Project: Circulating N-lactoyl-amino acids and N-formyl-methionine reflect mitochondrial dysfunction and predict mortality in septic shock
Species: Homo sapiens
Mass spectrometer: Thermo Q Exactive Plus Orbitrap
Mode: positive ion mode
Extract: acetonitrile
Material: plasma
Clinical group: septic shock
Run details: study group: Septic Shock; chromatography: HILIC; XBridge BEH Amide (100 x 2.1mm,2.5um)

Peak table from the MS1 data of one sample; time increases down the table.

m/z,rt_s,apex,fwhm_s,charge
770.966,363,4.2e5,7,-
283.027,363,4.1e5,5,-
442.950,363,2.3e5,30,-
83.060,363,1.9e5,17,-
313.143,363,1.3e5,13,-
239.014,364,9.5e5,6,-
261.046,364,9.0e5,6,-
217.082,364,8.6e5,6,-
105.004,364,4.4e5,9,-
686.435,364,4.4e5,17,-
598.872,364,2.8e5,8,-
639.873,364,2.4e5,12,-
814.932,364,1.5e5,5,-
296.009,365,3.4e5,6,-
378.062,365,3.0e5,7,-
548.079,365,2.7e5,6,-
692.854,365,2.1e5,6,-
381.079,365,1.1e5,5,-
192.024,366,8.8e5,5,-
176.103,366,8.0e5,6,-
384.072,366,7.1e5,7,-
214.006,366,6.4e5,6,-
302.070,366,5.9e5,7,-
545.889,366,4.7e5,15,-
148.060,366,4.6e5,5,-
159.076,366,4.3e5,6,-
296.059,366,2.8e5,8,-
466.076,366,2.4e5,5,-
821.420,366,2.3e5,14,-
128.961,366,2.2e5,14,-
80.948,366,1.4e5,16,-
145.988,366,1.2e5,11,-
128.949,368,1.0e6,32,-
128.957,368,8.9e5,23,-
721.876,368,3.5e5,14,-
178.993,368,3.2e5,8,-
463.886,368,2.5e5,9,-
938.864,368,2.5e5,6,-
366.108,368,2.0e5,8,-
648.891,368,1.8e5,14,-
